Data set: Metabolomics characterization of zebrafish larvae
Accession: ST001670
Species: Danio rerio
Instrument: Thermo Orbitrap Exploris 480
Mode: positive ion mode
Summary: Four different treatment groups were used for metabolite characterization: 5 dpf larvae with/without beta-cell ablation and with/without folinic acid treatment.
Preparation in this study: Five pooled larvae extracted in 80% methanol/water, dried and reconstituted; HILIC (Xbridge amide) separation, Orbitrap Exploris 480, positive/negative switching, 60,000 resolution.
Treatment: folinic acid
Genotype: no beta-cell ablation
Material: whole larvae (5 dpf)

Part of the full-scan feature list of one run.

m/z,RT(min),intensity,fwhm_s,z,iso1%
300.095,5.51,1.5e5,9,-,-
257.113,5.51,1.5e5,26,-,-
198.155,5.51,1.5e5,12,-,-
260.161,5.51,1.0e5,10,-,-
769.557,5.51,9.6e4,22,-,-
196.083,5.51,9.4e4,13,-,-
195.075,5.51,9.2e4,23,-,-
178.072,5.51,7.3e4,20,-,-
188.092,5.53,2.1e5,22,-,-
237.123,5.53,1.0e5,13,-,-
781.650,5.53,9.6e4,29,-,-
114.066,5.55,6.6e5,3,-,-
181.059,5.55,1.1e5,13,-,-
89.842,5.56,7.2e4,3,-,-
238.114,5.60,3.9e5,19,-,-
278.106,5.60,3.1e5,23,-,-
164.047,5.60,8.6e4,13,-,-
240.080,5.62,6.8e5,37,-,-
819.572,5.62,6.0e5,39,-,-
780.648,5.62,2.1e5,35,-,-
238.118,5.62,2.1e5,22,-,-
459.148,5.62,1.9e5,14,-,-
184.073,5.62,1.7e5,49,-,-
803.539,5.62,1.3e5,16,-,-
86.839,5.62,1.1e5,28,-,-
498.165,5.62,9.4e4,9,-,-
89.842,5.62,9.2e4,5,-,-
628.382,5.62,7.2e4,5,-,-
756.599,5.62,6.9e4,11,-,-
82.053,5.64,5.0e5,15,-,-
239.112,5.65,9.0e4,13,-,-
497.162,5.66,3.4e5,22,-,-
92.510,5.66,1.0e5,23,-,-
283.151,5.66,9.4e4,23,-,-
776.521,5.66,7.7e4,35,-,-
780.629,5.67,2.0e5,32,-,-
78.176,5.67,1.8e5,12,-,-
78.287,5.67,8.7e4,5,-,-
302.207,5.68,3.7e5,20,1,17
739.511,5.68,3.1e5,32,-,-
194.104,5.68,8.2e4,18,-,-
267.134,5.68,6.9e4,12,-,-
276.049,5.69,5.0e5,26,-,-
268.104,5.69,3.7e5,30,-,-
401.143,5.69,3.5e5,14,-,-
296.147,5.69,2.9e5,17,-,-
273.121,5.69,2.4e5,25,-,-
218.067,5.69,1.7e5,16,-,-
258.060,5.69,1.5e5,20,-,-
523.372,5.69,1.1e5,8,-,-
351.152,5.69,9.3e4,16,-,-
84.062,5.69,8.3e4,3,-,-
692.523,5.70,1.2e5,29,-,-
241.101,5.70,9.9e4,5,-,-
238.127,5.70,9.9e4,11,-,-
423.125,5.70,8.4e4,20,-,-
835.597,5.72,2.0e5,35,-,-
78.287,5.72,7.2e4,9,-,-
618.458,5.72,7.2e4,49,-,-
89.842,5.73,1.0e5,7,-,-
824.610,5.73,7.3e4,10,-,-
241.084,5.74,8.2e4,20,-,-
101.071,5.76,2.7e5,3,-,-
83.060,5.76,1.7e5,3,-,-
839.608,5.76,1.4e5,15,-,-
167.076,5.77,8.9e4,29,-,-
174.059,5.78,2.3e5,24,-,-
92.510,5.78,1.2e5,8,-,-
174.065,5.78,1.0e5,16,-,-
86.953,5.78,9.4e4,14,-,-
175.144,5.79,1.1e5,11,-,-
164.066,5.82,1.2e5,22,-,-
164.047,5.82,1.1e5,9,-,-
121.076,5.82,1.0e5,12,-,-
662.484,5.82,9.6e4,9,-,-
84.948,5.82,8.0e4,3,-,-
632.473,5.82,7.1e4,19,-,-
781.650,5.82,6.9e4,8,-,-
89.731,5.83,7.4e5,37,-,-
794.567,5.83,6.7e5,41,1,50
822.599,5.83,5.7e5,36,1,46
718.538,5.83,4.0e5,28,1,44
748.527,5.83,3.8e5,39,-,-
778.574,5.83,3.5e5,34,-,-
790.537,5.83,3.2e5,41,-,-
810.585,5.83,3.1e5,33,-,-
295.166,5.83,2.6e5,21,-,-
722.512,5.83,2.5e5,25,-,-
89.618,5.83,2.4e5,20,-,-
838.606,5.83,2.2e5,32,-,-
793.597,5.83,2.0e5,31,-,-
89.843,5.83,1.5e5,9,-,-
707.597,5.83,1.4e5,18,-,-
807.474,5.83,1.4e5,40,-,-
746.567,5.83,1.4e5,26,1,44
740.518,5.83,1.4e5,38,-,-
813.685,5.83,1.3e5,16,-,-
508.366,5.83,1.1e5,9,-,-
84.062,5.83,9.7e4,13,-,-
201.645,5.83,8.5e4,33,-,-
816.592,5.83,8.4e4,22,-,-
494.351,5.83,7.7e4,4,-,-
92.622,5.83,7.5e4,16,-,-
772.584,5.83,7.4e4,33,-,-
327.106,5.85,1.2e5,21,-,-
853.608,5.85,7.3e4,26,-,-
501.359,5.86,1.2e5,30,-,-
104.107,5.86,9.6e4,36,-,-
189.070,5.86,7.1e4,22,-,-
859.602,5.86,6.9e4,51,-,-
186.039,5.89,4.4e5,26,-,-
874.595,5.89,1.2e5,37,-,-
164.064,5.89,1.2e5,18,-,-
188.067,5.90,6.9e5,14,-,-
706.593,5.90,6.4e5,23,-,-
165.054,5.90,3.3e5,24,-,-
278.088,5.90,3.2e5,3,-,-
745.558,5.90,2.1e5,30,-,-
806.648,5.90,2.0e5,25,-,-
749.531,5.90,1.9e5,35,-,-
779.578,5.90,1.6e5,30,-,-
164.048,5.90,1.2e5,10,-,-
479.345,5.90,1.1e5,3,-,-
545.385,5.90,7.5e4,23,-,-
294.155,5.90,7.3e4,52,-,-
89.843,5.91,1.5e5,4,-,-
836.606,5.91,7.1e4,33,-,-
98.071,5.93,2.1e5,4,-,-
235.111,5.93,8.8e4,10,-,-
743.598,5.95,2.9e5,15,-,-
700.573,5.95,1.5e5,33,-,-
82.400,5.95,8.4e4,16,-,-
127.087,5.96,1.4e5,11,-,-
238.058,5.99,3.4e5,12,1,8
807.650,5.99,9.1e4,13,-,-
701.576,5.99,8.5e4,27,-,-
84.948,5.99,8.3e4,10,-,-
486.353,5.99,7.9e4,24,-,-
224.041,5.99,7.7e4,11,-,-
153.102,5.99,7.1e4,13,-,-
717.591,6.00,4.0e5,13,1,39
766.530,6.00,3.6e5,29,-,-
171.113,6.00,3.2e5,14,1,12
723.515,6.00,1.3e5,26,-,-
806.697,6.00,9.7e4,23,-,-
501.860,6.00,8.2e4,10,-,-
792.590,6.01,4.4e5,29,-,-
766.574,6.01,3.8e5,30,1,50
806.471,6.01,3.1e5,37,-,-
760.578,6.01,3.0e5,27,-,-
750.537,6.01,1.7e5,29,-,-
89.843,6.01,1.7e5,9,-,-
92.510,6.01,1.2e5,8,-,-
867.626,6.01,8.1e4,37,-,-
731.606,6.02,1.0e5,14,-,-
245.096,6.04,1.3e5,16,-,-
744.555,6.05,4.3e5,28,-,-
878.570,6.05,3.6e5,3,1,50
880.584,6.05,3.2e5,3,1,45
721.587,6.05,2.8e5,5,-,-
793.553,6.05,2.5e5,5,-,-
145.047,6.05,2.2e5,3,-,-
194.067,6.05,2.2e5,3,-,-
854.568,6.05,2.0e5,5,1,56
159.028,6.05,1.6e5,7,-,-
788.522,6.05,1.6e5,5,-,-
754.538,6.05,1.5e5,6,-,-
778.534,6.05,1.4e5,5,-,-
734.566,6.05,1.2e5,21,1,31
838.538,6.05,1.0e5,6,-,-
708.545,6.05,8.1e4,33,-,-
260.124,6.05,7.1e4,18,-,-
706.539,6.07,7.3e5,34,-,-
124.087,6.07,2.1e5,3,-,-
791.540,6.07,1.8e5,35,-,-
146.980,6.07,1.7e5,20,-,-
346.332,6.07,1.7e5,27,1,24
807.495,6.07,1.3e5,7,-,-
761.584,6.07,7.4e4,33,-,-
82.053,6.08,5.1e5,5,1,7
145.047,6.10,3.4e5,3,-,-
222.099,6.10,3.4e5,12,-,-
202.071,6.10,2.7e5,18,-,-
280.104,6.10,1.6e5,6,-,-
237.075,6.10,1.5e5,5,-,-
258.060,6.10,1.4e5,3,-,-
722.590,6.10,1.2e5,6,-,-
92.510,6.10,1.1e5,3,-,-
453.344,6.10,1.0e5,4,-,-
787.669,6.10,1.0e5,22,1,64
334.055,6.10,1.0e5,4,-,-
779.537,6.10,8.5e4,5,-,-
218.067,6.10,7.4e4,4,-,-
176.139,6.10,7.1e4,12,-,-
516.866,6.10,6.9e4,3,-,-
828.552,6.11,6.3e5,18,1,50
864.623,6.11,6.2e5,22,1,45
707.543,6.11,3.4e5,25,-,-
284.122,6.11,3.0e5,19,1,19
260.186,6.11,2.9e5,29,-,-
